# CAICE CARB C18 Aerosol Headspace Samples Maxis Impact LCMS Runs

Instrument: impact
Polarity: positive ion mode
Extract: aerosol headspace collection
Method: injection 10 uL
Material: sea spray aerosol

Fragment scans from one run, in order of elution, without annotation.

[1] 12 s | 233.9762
| m/z | rel. int. |
|---|---|
| 132.9571 | 100 |
| 131.9504 | 44 |
| 142.9563 | 26 |
| 191.9721 | 22 |
| 114.9465 | 20 |
| 173.9614 | 19 |
| 98.9733 | 19 |
| 150.9683 | 17 |
| 149.9593 | 15 |
| 142.9845 | 13 |
| 187.1126 | 13 |
| 158.9854 | 12 |
| 116.9258 | 11 |
| 91.0565 | 11 |

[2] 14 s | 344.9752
| m/z | rel. int. |
|---|---|
| 104.9912 | 100 |
| 262.9833 | 62 |
| 198.9874 | 22 |
| 180.9785 | 16 |
| 98.9703 | 11 |
| 243.0291 | 9 |
| 106.9941 | 8 |
| 264.9809 | 8 |
| 130.0137 | 8 |
| 302.2122 | 8 |
| 278.9757 | 8 |
| 116.9881 | 7 |
| 245.0100 | 7 |
| 120.9640 | 7 |

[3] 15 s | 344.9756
| m/z | rel. int. |
|---|---|
| 104.9907 | 100 |
| 262.9849 | 38 |
| 268.9927 | 20 |
| 180.8951 | 20 |
| 118.9774 | 12 |
| 338.9594 | 12 |
| 105.9947 | 11 |
| 244.9601 | 11 |
| 96.9208 | 10 |
| 204.9269 | 10 |
| 257.9733 | 9 |
| 205.9502 | 9 |
| 258.9323 | 9 |
| 263.9838 | 9 |

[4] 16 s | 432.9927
| m/z | rel. int. |
|---|---|
| 104.9907 | 100 |
| 186.9960 | 93 |
| 268.9982 | 27 |
| 262.9806 | 8 |
| 150.0151 | 6 |
| 162.9365 | 4 |
| 206.9912 | 4 |
| 240.9580 | 4 |
| 298.9575 | 3 |
| 164.9206 | 3 |
| 182.9095 | 3 |
| 129.8708 | 3 |
| 304.8741 | 3 |
| 305.0083 | 3 |

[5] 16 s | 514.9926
| m/z | rel. int. |
|---|---|
| 186.9954 | 100 |
| 104.9912 | 71 |
| 268.9999 | 31 |
| 244.9523 | 7 |
| 270.0070 | 7 |
| 222.9624 | 6 |
| 187.9975 | 5 |
| 105.9937 | 5 |
| 164.9210 | 5 |
| 262.9834 | 5 |
| 348.9708 | 4 |
| 246.9234 | 4 |
| 254.9808 | 4 |
| 306.9378 | 4 |

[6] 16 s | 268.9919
| m/z | rel. int. |
|---|---|
| 104.9924 | 100 |
| 186.9941 | 28 |
| 187.8890 | 7 |
| 134.0145 | 6 |
| 134.0950 | 6 |
| 168.8892 | 4 |

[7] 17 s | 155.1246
| m/z | rel. int. |
|---|---|
| 112.0861 | 100 |
| 98.9725 | 20 |
| 108.0810 | 16 |
| 84.9590 | 13 |
| 113.0787 | 13 |
| 116.9258 | 12 |
| 111.1080 | 11 |
| 144.9811 | 11 |
| 123.0641 | 11 |
| 112.9286 | 8 |
| 113.9453 | 7 |
| 73.0106 | 6 |

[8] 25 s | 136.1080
| m/z | rel. int. |
|---|---|
| 121.0881 | 100 |
| 120.0799 | 51 |
| 134.0956 | 23 |
| 122.0937 | 19 |
| 106.0635 | 16 |
| 107.0676 | 10 |
| 64.9340 | 7 |
| 99.8857 | 6 |
| 96.0846 | 6 |
| 118.0681 | 6 |
| 94.0663 | 6 |
| 54.0189 | 5 |
| 117.0439 | 5 |
| 59.9347 | 5 |

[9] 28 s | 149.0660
| m/z | rel. int. |
|---|---|
| 131.0599 | 100 |
| 104.0493 | 19 |
| 132.0632 | 12 |
| 119.0619 | 6 |
| 123.8836 | 5 |
| 92.0479 | 5 |
| 84.9476 | 4 |
| 99.0922 | 4 |
| 71.0810 | 4 |
| 91.9277 | 4 |
| 108.9508 | 3 |
| 110.9527 | 3 |
| 79.0136 | 3 |
| 124.0762 | 3 |

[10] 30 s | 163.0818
| m/z | rel. int. |
|---|---|
| 145.0759 | 100 |
| 132.0671 | 49 |
| 131.0606 | 32 |
| 163.0855 | 18 |
| 92.0486 | 8 |
| 133.0702 | 7 |
| 110.9632 | 4 |
| 72.0839 | 4 |
| 122.0797 | 4 |
| 102.9962 | 4 |
| 51.9602 | 4 |
| 91.8686 | 4 |
| 91.0527 | 4 |
| 132.9778 | 4 |

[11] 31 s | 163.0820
| m/z | rel. int. |
|---|---|
| 145.0753 | 100 |
| 132.0669 | 71 |
| 131.0602 | 31 |
| 146.0804 | 21 |
| 92.0483 | 17 |
| 119.0579 | 12 |
| 133.0715 | 9 |
| 119.0273 | 7 |
| 131.0883 | 7 |
| 119.0724 | 6 |
| 103.0083 | 6 |
| 78.0128 | 6 |
| 118.0616 | 6 |
| 153.0542 | 5 |

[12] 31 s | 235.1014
| m/z | rel. int. |
|---|---|
| 119.0592 | 100 |
| 98.9730 | 42 |
| 142.9512 | 15 |
| 195.0233 | 14 |
| 120.0635 | 14 |
| 175.0931 | 13 |
| 177.0182 | 12 |
| 125.0840 | 11 |
| 175.0379 | 10 |
| 170.0799 | 10 |
| 176.0549 | 9 |
| 139.0119 | 9 |
| 133.0790 | 9 |
| 187.0855 | 8 |

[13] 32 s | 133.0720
| m/z | rel. int. |
|---|---|
| 92.0485 | 100 |
| 118.0510 | 33 |
| 131.0598 | 23 |
| 93.0525 | 6 |
| 106.0640 | 6 |
| 49.9093 | 4 |
| 104.0118 | 4 |
| 117.0439 | 4 |
| 76.9816 | 3 |
| 129.1578 | 3 |
| 57.9922 | 3 |
| 118.1264 | 3 |
| 117.1170 | 3 |
| 48.9890 | 3 |

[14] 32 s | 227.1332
| m/z | rel. int. |
|---|---|
| 123.0910 | 100 |
| 181.1341 | 68 |
| 209.1293 | 13 |
| 163.1236 | 8 |
| 176.0943 | 7 |
| 124.0935 | 7 |
| 182.1378 | 6 |
| 148.1013 | 5 |
| 191.1192 | 5 |
| 122.0959 | 4 |
| 110.0850 | 4 |
| 147.0932 | 4 |
| 161.1099 | 3 |
| 183.1368 | 2 |

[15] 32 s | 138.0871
| m/z | rel. int. |
|---|---|
| 138.0902 | 100 |
| 94.0653 | 17 |
| 109.0883 | 14 |
| 136.1119 | 11 |
| 98.9735 | 11 |
| 110.0963 | 11 |
| 136.0810 | 10 |
| 108.0828 | 9 |
| 127.8436 | 9 |
| 123.8327 | 7 |
| 126.9682 | 7 |
| 121.0907 | 7 |
| 120.0797 | 6 |
| 95.0645 | 6 |

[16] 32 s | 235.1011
| m/z | rel. int. |
|---|---|
| 119.0596 | 100 |
| 133.0743 | 31 |
| 98.9768 | 26 |
| 162.0972 | 22 |
| 142.9550 | 21 |
| 168.1017 | 17 |
| 172.9184 | 14 |
| 164.1061 | 14 |
| 175.0536 | 14 |
| 147.0532 | 13 |
| 153.0295 | 13 |
| 95.0193 | 13 |
| 135.0037 | 13 |
| 144.9616 | 13 |

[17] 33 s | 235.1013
| m/z | rel. int. |
|---|---|
| 119.0592 | 100 |
| 145.0742 | 20 |
| 114.9459 | 17 |
| 161.0507 | 12 |
| 158.9428 | 12 |
| 120.0623 | 11 |
| 129.0200 | 11 |
| 161.0729 | 11 |
| 133.0447 | 11 |
| 173.9659 | 10 |
| 98.9728 | 10 |
| 116.9901 | 10 |
| 196.0270 | 10 |
| 142.0316 | 10 |

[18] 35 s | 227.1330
| m/z | rel. int. |
|---|---|
| 181.1327 | 100 |
| 123.0911 | 66 |
| 124.1007 | 31 |
| 209.1273 | 21 |
| 127.9560 | 20 |
| 182.1410 | 19 |
| 163.1299 | 16 |
| 149.0545 | 12 |
| 112.0866 | 12 |
| 139.0048 | 12 |
| 148.1006 | 12 |
| 141.1123 | 11 |
| 161.0633 | 11 |
| 105.9352 | 11 |

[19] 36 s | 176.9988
| m/z | rel. int. |
|---|---|
| 119.0609 | 100 |
| 132.0641 | 25 |
| 101.0038 | 17 |
| 98.9731 | 15 |
| 92.0536 | 12 |
| 133.0794 | 11 |
| 120.0611 | 11 |
| 148.1200 | 10 |
| 161.1049 | 10 |
| 150.9701 | 9 |
| 107.0743 | 9 |
| 162.0796 | 9 |
| 116.9794 | 8 |
| 135.1027 | 8 |

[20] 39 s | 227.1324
| m/z | rel. int. |
|---|---|
| 181.1327 | 100 |
| 123.0906 | 85 |
| 148.0908 | 18 |
| 124.0939 | 17 |
| 209.1370 | 16 |
| 141.1154 | 16 |
| 182.1299 | 16 |
| 142.0173 | 15 |
| 110.0829 | 14 |
| 163.1233 | 14 |
| 107.0762 | 14 |
| 143.9648 | 12 |
| 163.0150 | 11 |
| 157.0655 | 11 |

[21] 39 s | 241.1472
| m/z | rel. int. |
|---|---|
| 195.1493 | 100 |
| 138.1131 | 32 |
| 137.1039 | 17 |
| 139.0156 | 11 |
| 177.1435 | 10 |
| 221.1664 | 10 |
| 150.0965 | 10 |
| 178.1162 | 10 |
| 182.1409 | 10 |
| 196.1582 | 10 |
| 98.9757 | 9 |
| 117.0266 | 9 |
| 201.0401 | 9 |
| 159.0882 | 9 |

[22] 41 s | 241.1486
| m/z | rel. int. |
|---|---|
| 195.1479 | 100 |
| 98.9740 | 65 |
| 137.1073 | 36 |
| 138.1110 | 34 |
| 196.1599 | 22 |
| 201.0396 | 17 |
| 183.0127 | 17 |
| 135.0892 | 14 |
| 98.0734 | 14 |
| 153.9830 | 14 |
| 138.0905 | 13 |
| 214.1112 | 13 |
| 98.9992 | 13 |
| 150.0868 | 13 |

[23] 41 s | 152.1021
| m/z | rel. int. |
|---|---|
| 135.1044 | 100 |
| 152.1051 | 52 |
| 134.0953 | 46 |
| 120.0772 | 39 |
| 108.0799 | 21 |
| 107.0701 | 18 |
| 109.0692 | 17 |
| 150.0917 | 14 |
| 45.0646 | 14 |
| 130.8902 | 14 |
| 122.0965 | 13 |
| 92.0593 | 12 |
| 108.0972 | 12 |
| 95.0581 | 12 |

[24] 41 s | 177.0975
| m/z | rel. int. |
|---|---|
| 159.0922 | 100 |
| 131.0603 | 33 |
| 132.0675 | 15 |
| 160.0950 | 9 |
| 119.0597 | 7 |
| 145.0752 | 5 |
| 158.0835 | 5 |
| 118.0523 | 4 |
| 104.0483 | 2 |
| 92.0475 | 2 |

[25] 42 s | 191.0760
| m/z | rel. int. |
|---|---|
| 131.0599 | 100 |
| 173.0715 | 51 |
| 145.0760 | 35 |
| 132.0663 | 14 |
| 174.0728 | 13 |
| 119.0608 | 10 |
| 146.0785 | 6 |
| 104.0487 | 5 |
| 133.0740 | 3 |
| 92.0470 | 3 |
| 142.9550 | 3 |
| 189.1008 | 3 |
| 120.0622 | 2 |

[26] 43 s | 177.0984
| m/z | rel. int. |
|---|---|
| 159.0923 | 100 |
| 131.0604 | 32 |
| 132.0677 | 20 |
| 160.0949 | 10 |
| 119.0599 | 5 |
| 145.0762 | 5 |
| 158.0831 | 3 |
| 118.0518 | 3 |
| 92.0473 | 2 |
| 104.0487 | 2 |
| 133.0725 | 2 |

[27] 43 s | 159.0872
| m/z | rel. int. |
|---|---|
| 159.0905 | 100 |
| 131.0588 | 32 |
| 132.0704 | 31 |
| 157.0730 | 24 |
| 118.0509 | 17 |
| 143.0590 | 16 |
| 98.9733 | 15 |
| 144.0644 | 14 |
| 119.0668 | 12 |
| 156.0578 | 10 |
| 62.0532 | 9 |
| 154.9073 | 9 |
| 120.0753 | 9 |
| 104.0429 | 8 |

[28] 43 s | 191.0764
| m/z | rel. int. |
|---|---|
| 131.0593 | 100 |
| 173.0717 | 50 |
| 145.0756 | 47 |
| 132.0639 | 15 |
| 146.0798 | 8 |
| 104.0479 | 4 |
| 174.0748 | 3 |
| 126.0265 | 3 |
| 92.0477 | 3 |
| 132.9666 | 2 |
| 129.0028 | 2 |
| 78.9412 | 2 |
| 131.9476 | 2 |
| 136.0710 | 2 |

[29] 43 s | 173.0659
| m/z | rel. int. |
|---|---|
| 159.0919 | 100 |
| 131.0596 | 40 |
| 145.0771 | 17 |
| 119.0576 | 12 |
| 132.0681 | 12 |
| 133.9728 | 12 |
| 111.0763 | 12 |
| 104.0487 | 12 |
| 107.0598 | 12 |
| 134.9806 | 12 |
| 67.0422 | 11 |
| 106.0642 | 11 |
| 92.0441 | 10 |
| 132.9551 | 10 |

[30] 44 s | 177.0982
| m/z | rel. int. |
|---|---|
| 159.0923 | 100 |
| 131.0604 | 33 |
| 132.0676 | 18 |
| 160.0950 | 10 |
| 119.0599 | 7 |
| 145.0756 | 6 |
| 158.0835 | 4 |
| 118.0518 | 3 |
| 133.0726 | 2 |
| 104.0484 | 2 |

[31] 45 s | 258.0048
| m/z | rel. int. |
|---|---|
| 98.9735 | 100 |
| 132.9574 | 33 |
| 177.0028 | 22 |
| 158.9919 | 20 |
| 142.9523 | 20 |
| 150.9702 | 19 |
| 215.1222 | 18 |
| 199.0007 | 17 |
| 173.9590 | 16 |
| 98.8726 | 14 |
| 140.0040 | 14 |
| 242.1513 | 13 |
| 131.9572 | 13 |
| 154.0694 | 13 |

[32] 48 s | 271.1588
| m/z | rel. int. |
|---|---|
| 225.1613 | 100 |
| 167.1165 | 69 |
| 149.1069 | 21 |
| 168.1220 | 12 |
| 171.9599 | 9 |
| 226.1567 | 8 |
| 253.1546 | 7 |
| 151.9189 | 5 |
| 171.0016 | 5 |
| 235.1511 | 5 |
| 132.9604 | 5 |
| 209.9847 | 5 |
| 226.2015 | 5 |
| 130.9607 | 5 |

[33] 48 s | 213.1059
| m/z | rel. int. |
|---|---|
| 132.9589 | 100 |
| 142.9528 | 33 |
| 150.9659 | 31 |
| 114.9460 | 24 |
| 131.9520 | 18 |
| 133.0742 | 13 |
| 149.9868 | 11 |
| 152.1068 | 11 |
| 151.1166 | 10 |
| 178.0206 | 9 |
| 90.9488 | 9 |
| 130.9611 | 9 |
| 150.9917 | 8 |
| 173.9554 | 8 |

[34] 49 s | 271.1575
| m/z | rel. int. |
|---|---|
| 167.1177 | 100 |
| 225.1599 | 91 |
| 149.1064 | 34 |
| 226.1654 | 21 |
| 253.1540 | 16 |
| 131.0556 | 13 |
| 168.9199 | 11 |
| 235.1472 | 11 |
| 105.0059 | 9 |
| 150.9138 | 9 |
| 119.0604 | 9 |
| 211.9084 | 8 |
| 207.1540 | 8 |
| 166.9922 | 8 |

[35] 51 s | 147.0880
| m/z | rel. int. |
|---|---|
| 132.0684 | 100 |
| 131.0605 | 44 |
| 119.0600 | 13 |
| 133.0709 | 7 |

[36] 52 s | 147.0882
| m/z | rel. int. |
|---|---|
| 132.0685 | 100 |
| 147.0916 | 50 |
| 131.0604 | 46 |
| 119.0597 | 10 |
| 133.0710 | 9 |

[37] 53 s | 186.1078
| m/z | rel. int. |
|---|---|
| 107.0454 | 100 |
| 150.0897 | 94 |
| 102.9962 | 76 |
| 100.0765 | 73 |
| 139.0235 | 72 |
| 168.1042 | 69 |
| 96.9931 | 66 |
| 145.0095 | 66 |
| 163.0123 | 64 |
| 91.0375 | 63 |
| 108.9176 | 63 |
| 109.0858 | 63 |
| 110.0934 | 63 |
| 104.9020 | 58 |

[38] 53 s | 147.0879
| m/z | rel. int. |
|---|---|
| 132.0682 | 100 |
| 131.0601 | 50 |
| 147.0918 | 44 |
| 133.0709 | 11 |
| 119.0599 | 10 |
| 104.0486 | 3 |

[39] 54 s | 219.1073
| m/z | rel. int. |
|---|---|
| 119.0612 | 100 |
| 98.9751 | 46 |
| 134.9623 | 26 |
| 131.0594 | 25 |
| 141.1163 | 21 |
| 116.9835 | 18 |
| 190.0946 | 18 |
| 172.0955 | 17 |
| 121.0599 | 15 |
| 183.0835 | 15 |
| 201.1030 | 15 |
| 120.0693 | 15 |
| 173.1118 | 14 |
| 146.0937 | 13 |

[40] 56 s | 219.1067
| m/z | rel. int. |
|---|---|
| 119.0590 | 100 |
| 98.9753 | 24 |
| 217.0924 | 12 |
| 120.0620 | 12 |
| 159.0910 | 11 |
| 165.0270 | 11 |
| 133.0737 | 10 |
| 171.0924 | 7 |
| 156.0826 | 7 |
| 116.9810 | 7 |
| 106.0648 | 6 |
| 115.0601 | 6 |
| 118.0550 | 6 |
| 91.0679 | 6 |

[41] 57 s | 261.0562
| m/z | rel. int. |
|---|---|
| 98.9722 | 100 |
| 183.0325 | 21 |
| 191.0639 | 19 |
| 127.0745 | 19 |
| 158.9936 | 17 |
| 177.0007 | 16 |
| 159.0908 | 16 |
| 83.9297 | 12 |
| 101.0937 | 12 |
| 109.0553 | 12 |
| 139.0798 | 12 |
| 190.9870 | 12 |
| 147.0618 | 12 |
| 126.9710 | 12 |

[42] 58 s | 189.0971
| m/z | rel. int. |
|---|---|
| 131.0603 | 100 |
| 132.0684 | 61 |
| 145.0761 | 54 |
| 146.0823 | 18 |
| 119.0593 | 17 |
| 171.0903 | 16 |
| 156.0663 | 11 |
| 104.0477 | 8 |
| 133.0718 | 5 |
| 145.1019 | 5 |
| 144.0818 | 4 |
| 132.9560 | 4 |
| 120.0619 | 4 |
| 147.0871 | 4 |

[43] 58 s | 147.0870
| m/z | rel. int. |
|---|---|
| 132.0667 | 100 |
| 147.0901 | 70 |
| 131.0594 | 45 |
| 133.0723 | 16 |
| 119.0614 | 15 |
| 131.9274 | 5 |
| 134.0694 | 5 |
| 100.8539 | 5 |
| 120.8653 | 5 |
| 120.0621 | 4 |
| 104.0462 | 4 |
| 115.0131 | 4 |
| 122.0181 | 4 |
| 92.0468 | 3 |

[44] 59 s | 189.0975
| m/z | rel. int. |
|---|---|
| 131.0602 | 100 |
| 132.0677 | 59 |
| 145.0757 | 46 |
| 146.0816 | 15 |
| 119.0594 | 14 |
| 104.0482 | 11 |
| 171.0917 | 9 |
| 156.0666 | 6 |
| 133.0711 | 5 |

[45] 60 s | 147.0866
| m/z | rel. int. |
|---|---|
| 132.0669 | 100 |
| 133.0728 | 29 |
| 131.0603 | 19 |
| 119.0592 | 15 |
| 104.0098 | 9 |
| 120.0797 | 8 |
| 115.0068 | 7 |
| 145.0715 | 7 |
| 92.0460 | 6 |
| 133.0216 | 6 |
| 119.0793 | 5 |
| 128.0438 | 5 |

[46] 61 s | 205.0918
| m/z | rel. int. |
|---|---|
| 159.0919 | 100 |
| 187.0876 | 38 |
| 132.0678 | 27 |
| 131.0597 | 17 |
| 160.0955 | 9 |
| 188.0898 | 5 |
| 133.0730 | 4 |
| 119.0597 | 4 |
| 145.0764 | 3 |
| 118.0514 | 2 |

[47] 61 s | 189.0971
| m/z | rel. int. |
|---|---|
| 131.0599 | 100 |
| 145.0753 | 67 |
| 132.0677 | 63 |
| 119.0594 | 20 |
| 171.0920 | 20 |
| 146.0819 | 18 |
| 156.0648 | 13 |
| 132.9567 | 6 |
| 173.1076 | 6 |
| 159.0900 | 5 |
| 104.0489 | 5 |
| 157.0696 | 5 |
| 132.1170 | 4 |
| 143.0738 | 4 |

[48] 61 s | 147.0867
| m/z | rel. int. |
|---|---|
| 132.0676 | 100 |
| 131.0608 | 58 |
| 104.0503 | 17 |
| 119.0637 | 16 |
| 117.0567 | 14 |
| 133.0627 | 11 |
| 99.9989 | 11 |
| 133.0788 | 9 |
| 115.0088 | 9 |
| 116.9599 | 8 |
| 109.0131 | 6 |
| 134.0786 | 4 |

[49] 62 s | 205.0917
| m/z | rel. int. |
|---|---|
| 159.0920 | 100 |
| 187.0871 | 36 |
| 132.0673 | 25 |
| 131.0599 | 17 |
| 133.0730 | 8 |
| 160.0939 | 7 |
| 119.0582 | 5 |
| 188.0876 | 3 |
| 145.0764 | 2 |
| 146.0606 | 2 |
| 118.0617 | 2 |

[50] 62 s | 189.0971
| m/z | rel. int. |
|---|---|
| 119.0596 | 100 |
| 131.0599 | 56 |
| 132.0664 | 37 |
| 145.0763 | 21 |
| 146.0805 | 14 |
| 118.0577 | 12 |
| 120.0621 | 11 |
| 160.0994 | 11 |
| 159.0891 | 11 |
| 171.0910 | 8 |
| 173.1071 | 7 |
| 104.0478 | 6 |
| 143.0684 | 6 |
| 92.0462 | 5 |

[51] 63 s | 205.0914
| m/z | rel. int. |
|---|---|
| 159.0919 | 100 |
| 187.0861 | 51 |
| 132.0674 | 35 |
| 131.0601 | 26 |
| 160.0944 | 22 |
| 119.0582 | 9 |
| 118.0622 | 9 |
| 144.0817 | 9 |
| 143.0714 | 8 |
| 146.0605 | 8 |
| 133.0748 | 8 |
| 123.0128 | 8 |
| 188.0923 | 8 |
| 92.0447 | 6 |

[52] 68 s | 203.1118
| m/z | rel. int. |
|---|---|
| 133.0754 | 100 |
| 145.0736 | 29 |
| 159.0910 | 29 |
| 132.0669 | 21 |
| 163.0213 | 20 |
| 119.0599 | 15 |
| 134.0766 | 15 |
| 146.0799 | 13 |
| 187.0868 | 13 |
| 188.0934 | 9 |
| 172.1037 | 9 |
| 131.9710 | 9 |
| 140.9554 | 9 |
| 120.9989 | 8 |

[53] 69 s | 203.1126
| m/z | rel. int. |
|---|---|
| 133.0760 | 100 |
| 145.0793 | 36 |
| 132.0675 | 28 |
| 131.0597 | 19 |
| 159.0878 | 18 |
| 134.0767 | 18 |
| 187.0866 | 13 |
| 119.0838 | 13 |
| 185.1107 | 13 |
| 119.0665 | 12 |
| 75.9505 | 11 |
| 120.0754 | 10 |
| 97.8668 | 10 |
| 173.0987 | 10 |

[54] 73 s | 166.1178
| m/z | rel. int. |
|---|---|
| 151.0994 | 100 |
| 150.0915 | 77 |
| 136.0762 | 66 |
| 122.0948 | 28 |
| 106.0650 | 26 |
| 108.0784 | 25 |
| 148.0754 | 11 |
| 118.0508 | 11 |
| 120.0824 | 10 |
| 164.1071 | 10 |
| 123.0153 | 9 |
| 121.9149 | 9 |
| 133.0904 | 9 |
| 151.0654 | 9 |

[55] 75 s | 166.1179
| m/z | rel. int. |
|---|---|
| 150.0910 | 100 |
| 136.0737 | 64 |
| 151.0967 | 62 |
| 122.0937 | 38 |
| 137.0781 | 29 |
| 149.1201 | 28 |
| 134.0954 | 21 |
| 151.1211 | 12 |
| 129.1081 | 12 |
| 148.0737 | 11 |
| 135.0037 | 10 |
| 142.9669 | 10 |
| 123.8703 | 10 |
| 152.1058 | 10 |

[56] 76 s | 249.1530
| m/z | rel. int. |
|---|---|
| 159.0923 | 100 |
| 177.1037 | 69 |
| 160.0963 | 15 |
| 178.1054 | 11 |
| 231.1454 | 5 |
| 132.0608 | 5 |
| 203.9364 | 4 |
| 192.9657 | 4 |
| 159.0331 | 4 |
| 169.0689 | 4 |
| 118.0529 | 4 |
| 119.0583 | 4 |
| 145.0837 | 4 |
| 132.9596 | 4 |

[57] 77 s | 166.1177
| m/z | rel. int. |
|---|---|
| 136.0756 | 100 |
| 151.0984 | 76 |
| 150.0915 | 71 |
| 148.1102 | 46 |
| 122.0577 | 38 |
| 108.0812 | 35 |
| 107.0578 | 23 |
| 152.1048 | 22 |
| 107.0755 | 22 |
| 132.0829 | 22 |
| 121.0863 | 20 |
| 105.9966 | 19 |
| 124.0696 | 18 |
| 106.0662 | 17 |

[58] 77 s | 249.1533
| m/z | rel. int. |
|---|---|
| 159.0920 | 100 |
| 177.1027 | 62 |
| 178.1046 | 11 |
| 160.0951 | 9 |
| 131.0602 | 8 |
| 158.0845 | 4 |
| 119.0591 | 3 |
| 231.1506 | 2 |
| 132.0677 | 2 |
| 171.0934 | 2 |

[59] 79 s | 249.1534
| m/z | rel. int. |
|---|---|
| 159.0922 | 100 |
| 177.1026 | 69 |
| 160.0946 | 12 |
| 131.0580 | 8 |
| 178.1050 | 7 |
| 119.0597 | 3 |
| 173.1047 | 3 |
| 132.0677 | 3 |
| 118.0476 | 2 |
| 201.1001 | 2 |
| 231.1483 | 2 |
| 132.9574 | 2 |
| 157.0776 | 2 |
| 167.9140 | 2 |

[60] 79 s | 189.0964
| m/z | rel. int. |
|---|---|
| 159.0903 | 100 |
| 131.0594 | 32 |
| 173.1036 | 13 |
| 132.0643 | 12 |
| 119.0601 | 10 |
| 160.0937 | 9 |
| 145.0747 | 8 |
| 104.0524 | 8 |
| 158.0812 | 7 |
| 124.9729 | 5 |
| 133.0770 | 5 |
| 173.8167 | 5 |
| 94.9690 | 5 |
| 129.8935 | 5 |

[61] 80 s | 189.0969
| m/z | rel. int. |
|---|---|
| 159.0912 | 100 |
| 131.0603 | 24 |
| 145.0756 | 13 |
| 160.0944 | 13 |
| 119.0593 | 7 |
| 132.0685 | 6 |
| 158.0842 | 5 |
| 133.0744 | 5 |
| 157.0741 | 5 |
| 144.0663 | 4 |
| 111.9626 | 4 |
| 104.0478 | 3 |
| 173.1047 | 2 |
| 161.0205 | 2 |

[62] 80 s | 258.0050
| m/z | rel. int. |
|---|---|
| 98.9743 | 100 |
| 132.9575 | 91 |
| 191.9722 | 39 |
| 173.9632 | 35 |
| 158.9993 | 25 |
| 131.9477 | 24 |
| 177.0072 | 24 |
| 155.9764 | 23 |
| 199.0000 | 21 |
| 142.9518 | 19 |
| 156.9709 | 17 |
| 217.0143 | 17 |
| 130.9608 | 16 |
| 149.9615 | 16 |

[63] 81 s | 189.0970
| m/z | rel. int. |
|---|---|
| 159.0915 | 100 |
| 160.0954 | 19 |
| 132.0675 | 18 |
| 131.0598 | 17 |
| 173.1040 | 8 |
| 119.0593 | 7 |
| 145.0759 | 7 |
| 146.0267 | 6 |
| 133.0751 | 5 |
| 118.0504 | 4 |
| 153.8425 | 4 |
| 132.9533 | 4 |
| 173.0467 | 4 |
| 177.1013 | 3 |

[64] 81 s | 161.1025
| m/z | rel. int. |
|---|---|
| 145.0760 | 100 |
| 146.0824 | 27 |
| 119.0602 | 8 |
| 147.0879 | 7 |
| 148.1079 | 3 |
| 131.0597 | 3 |

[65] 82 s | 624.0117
| m/z | rel. int. |
|---|---|
| 622.0296 | 100 |
| 540.0071 | 11 |
| 477.9887 | 6 |
| 558.0148 | 4 |
| 393.9695 | 3 |
| 455.9916 | 3 |
| 475.9933 | 3 |
| 541.0090 | 2 |

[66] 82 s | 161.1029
| m/z | rel. int. |
|---|---|
| 145.0763 | 100 |
| 146.0831 | 42 |
| 119.0590 | 12 |
| 147.0857 | 4 |
| 118.0507 | 2 |

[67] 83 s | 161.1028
| m/z | rel. int. |
|---|---|
| 145.0762 | 100 |
| 146.0825 | 35 |
| 119.0597 | 11 |
| 147.0851 | 5 |
| 118.0495 | 2 |

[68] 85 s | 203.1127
| m/z | rel. int. |
|---|---|
| 145.0761 | 100 |
| 146.0817 | 18 |
| 119.0579 | 6 |
| 159.0927 | 2 |
| 185.1138 | 2 |

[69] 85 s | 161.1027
| m/z | rel. int. |
|---|---|
| 145.0748 | 100 |
| 146.0834 | 55 |
| 119.0591 | 27 |
| 117.0422 | 9 |
| 147.0845 | 6 |
| 145.0398 | 6 |
| 116.0456 | 5 |
| 119.0132 | 5 |
| 120.0620 | 4 |
| 118.0529 | 4 |
| 89.9969 | 4 |
| 76.9380 | 4 |
| 101.0078 | 4 |
| 106.0560 | 4 |

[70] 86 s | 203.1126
| m/z | rel. int. |
|---|---|
| 145.0758 | 100 |
| 146.0815 | 21 |
| 119.0593 | 10 |
| 92.0459 | 3 |
| 121.0062 | 3 |
| 147.0831 | 3 |
| 145.0099 | 3 |
| 185.1097 | 3 |
| 98.9751 | 2 |
| 159.0922 | 2 |

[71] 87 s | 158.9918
| m/z | rel. int. |
|---|---|
| 145.0749 | 100 |
| 146.0828 | 52 |
| 98.9742 | 30 |
| 119.0620 | 19 |
| 118.0523 | 13 |
| 157.0107 | 11 |
| 140.9930 | 11 |
| 146.0530 | 10 |
| 152.9532 | 10 |
| 132.0691 | 9 |
| 116.9857 | 8 |
| 134.9805 | 7 |
| 123.0020 | 7 |
| 80.0921 | 7 |

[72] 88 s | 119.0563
| m/z | rel. int. |
|---|---|
| 119.0586 | 100 |
| 92.0491 | 29 |
| 112.9368 | 11 |
| 103.9246 | 9 |
| 93.0618 | 7 |

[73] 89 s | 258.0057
| m/z | rel. int. |
|---|---|
| 98.9746 | 100 |
| 132.9567 | 67 |
| 158.9944 | 26 |
| 173.9619 | 25 |
| 176.9998 | 24 |
| 131.9557 | 22 |
| 198.9982 | 22 |
| 142.9519 | 21 |
| 155.9808 | 20 |
| 209.9732 | 20 |
| 173.9847 | 16 |
| 248.9912 | 15 |
| 191.9738 | 15 |
| 150.9642 | 15 |

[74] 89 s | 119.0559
| m/z | rel. int. |
|---|---|
| 92.0483 | 100 |
| 103.0385 | 53 |
| 93.0523 | 45 |
| 85.1145 | 40 |
| 102.0337 | 38 |
| 91.0090 | 27 |
| 69.0551 | 21 |

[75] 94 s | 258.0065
| m/z | rel. int. |
|---|---|
| 98.9749 | 100 |
| 132.9557 | 41 |
| 173.9637 | 39 |
| 142.9531 | 33 |
| 191.9730 | 33 |
| 155.0099 | 31 |
| 198.9979 | 26 |
| 114.9439 | 24 |
| 131.9473 | 22 |
| 119.0598 | 21 |
| 158.9379 | 20 |
| 111.9815 | 17 |
| 119.0121 | 17 |
| 191.8620 | 17 |

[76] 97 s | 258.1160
| m/z | rel. int. |
|---|---|
| 98.9740 | 100 |
| 132.9573 | 59 |
| 119.0615 | 38 |
| 155.9717 | 33 |
| 114.9477 | 28 |
| 173.9646 | 25 |
| 191.9730 | 24 |
| 158.9973 | 21 |
| 131.0587 | 19 |
| 142.9549 | 19 |
| 150.9715 | 14 |
| 150.9530 | 14 |
| 187.0936 | 13 |
| 133.0766 | 13 |

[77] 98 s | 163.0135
| m/z | rel. int. |
|---|---|
| 132.0681 | 100 |
| 131.0607 | 66 |
| 161.1074 | 47 |
| 133.0664 | 40 |
| 145.0737 | 31 |
| 119.0637 | 24 |
| 133.0836 | 23 |
| 106.9569 | 15 |
| 147.0979 | 14 |
| 146.0822 | 13 |
| 58.0710 | 11 |
| 147.0183 | 11 |
| 82.0835 | 11 |
| 105.0263 | 11 |

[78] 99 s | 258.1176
| m/z | rel. int. |
|---|---|
| 98.9734 | 100 |
| 132.9565 | 56 |
| 173.9581 | 36 |
| 199.0079 | 29 |
| 116.9886 | 26 |
| 191.9664 | 23 |
| 158.9378 | 22 |
| 114.9460 | 21 |
| 180.9560 | 21 |
| 158.9978 | 21 |
| 179.0724 | 21 |
| 142.9546 | 18 |
| 149.9579 | 16 |
| 177.0086 | 15 |

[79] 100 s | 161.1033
| m/z | rel. int. |
|---|---|
| 132.0684 | 100 |
| 131.0604 | 37 |
| 133.0720 | 12 |
| 119.0603 | 7 |
| 145.0759 | 5 |
| 104.0471 | 2 |

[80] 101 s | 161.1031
| m/z | rel. int. |
|---|---|
| 132.0683 | 100 |
| 131.0600 | 30 |
| 133.0713 | 12 |
| 119.0598 | 6 |
| 145.0755 | 4 |
| 104.0496 | 3 |

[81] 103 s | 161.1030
| m/z | rel. int. |
|---|---|
| 132.0683 | 100 |
| 131.0598 | 40 |
| 133.0705 | 7 |
| 119.0593 | 6 |
| 104.0479 | 2 |
| 145.0754 | 2 |

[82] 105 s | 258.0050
| m/z | rel. int. |
|---|---|
| 98.9739 | 100 |
| 132.9578 | 71 |
| 119.0561 | 37 |
| 173.9648 | 33 |
| 142.9522 | 29 |
| 149.9564 | 29 |
| 116.9799 | 27 |
| 114.9485 | 23 |
| 157.9741 | 20 |
| 191.9748 | 18 |
| 199.0023 | 18 |
| 187.0746 | 17 |
| 109.9827 | 15 |
| 133.9705 | 14 |

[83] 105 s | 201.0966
| m/z | rel. int. |
|---|---|
| 98.9723 | 100 |
| 116.9870 | 55 |
| 173.1066 | 34 |
| 145.0789 | 26 |
| 167.9858 | 24 |
| 116.9711 | 23 |
| 174.1052 | 18 |
| 144.0294 | 17 |
| 171.9758 | 17 |
| 99.9792 | 16 |
| 117.0025 | 16 |
| 169.0845 | 15 |
| 133.0721 | 15 |
| 144.9508 | 15 |

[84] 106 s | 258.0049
| m/z | rel. int. |
|---|---|
| 98.9745 | 100 |
| 132.9577 | 31 |
| 142.9546 | 22 |
| 173.9644 | 21 |
| 158.9360 | 20 |
| 150.9673 | 18 |
| 116.9837 | 16 |
| 131.9505 | 15 |
| 119.0599 | 15 |
| 217.0127 | 15 |
| 114.9462 | 12 |
| 191.9740 | 12 |
| 143.9581 | 10 |
| 176.9929 | 10 |

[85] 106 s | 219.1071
| m/z | rel. int. |
|---|---|
| 173.1078 | 100 |
| 201.1026 | 59 |
| 132.0682 | 54 |
| 131.0595 | 34 |
| 145.0761 | 17 |
| 174.1102 | 15 |
| 158.0848 | 13 |
| 202.1056 | 11 |
| 159.0923 | 9 |
| 157.0767 | 6 |
| 133.0691 | 4 |
| 160.0949 | 3 |
| 98.9751 | 3 |
| 146.0848 | 2 |

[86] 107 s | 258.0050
| m/z | rel. int. |
|---|---|
| 98.9746 | 100 |
| 132.9590 | 73 |
| 173.9660 | 50 |
| 142.9542 | 29 |
| 191.9739 | 26 |
| 158.9921 | 26 |
| 131.9496 | 22 |
| 158.9365 | 19 |
| 157.0009 | 16 |
| 111.9816 | 15 |
| 114.9483 | 14 |
| 176.9823 | 14 |
| 137.1053 | 13 |
| 160.9449 | 13 |

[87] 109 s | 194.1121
| m/z | rel. int. |
|---|---|
| 149.1187 | 100 |
| 148.1119 | 92 |
| 134.0967 | 86 |
| 150.1244 | 12 |
| 135.1010 | 12 |
| 118.0663 | 10 |
| 106.0642 | 10 |
| 132.9571 | 10 |
| 120.0798 | 9 |
| 122.1009 | 8 |
| 179.0979 | 7 |
| 151.1277 | 6 |
| 132.0799 | 6 |
| 93.9986 | 6 |

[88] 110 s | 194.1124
| m/z | rel. int. |
|---|---|
| 148.1124 | 100 |
| 149.1196 | 98 |
| 134.0959 | 80 |
| 194.1159 | 44 |
| 135.1012 | 24 |
| 132.9575 | 7 |
| 146.0587 | 7 |
| 106.0630 | 7 |
| 150.1258 | 6 |
| 179.0942 | 6 |
| 122.0928 | 5 |
| 119.0707 | 5 |
| 130.9608 | 4 |
| 92.0517 | 4 |

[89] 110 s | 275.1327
| m/z | rel. int. |
|---|---|
| 119.0604 | 100 |
| 132.9587 | 77 |
| 173.9622 | 51 |
| 131.9513 | 27 |
| 120.0607 | 24 |
| 98.9741 | 18 |
| 158.9353 | 17 |
| 171.9679 | 16 |
| 191.9697 | 14 |
| 97.0611 | 13 |
| 192.9874 | 13 |
| 121.0470 | 11 |
| 142.9533 | 11 |
| 182.9793 | 11 |

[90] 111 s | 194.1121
| m/z | rel. int. |
|---|---|
| 148.1125 | 100 |
| 149.1200 | 93 |
| 134.0960 | 72 |
| 179.0919 | 20 |
| 150.1223 | 16 |
| 135.1007 | 13 |
| 132.9597 | 13 |
| 132.0785 | 13 |
| 122.0976 | 12 |
| 142.9492 | 12 |
| 98.9735 | 9 |
| 114.9471 | 8 |
| 106.0654 | 8 |
| 151.1253 | 8 |

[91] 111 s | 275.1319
| m/z | rel. int. |
|---|---|
| 119.0600 | 100 |
| 132.9587 | 36 |
| 142.9546 | 20 |
| 191.9728 | 16 |
| 120.0601 | 13 |
| 173.9625 | 11 |
| 114.9490 | 9 |
| 158.9347 | 9 |
| 98.9750 | 9 |
| 97.0670 | 7 |
| 159.9649 | 6 |
| 147.0932 | 6 |
| 159.9391 | 6 |
| 190.9788 | 6 |
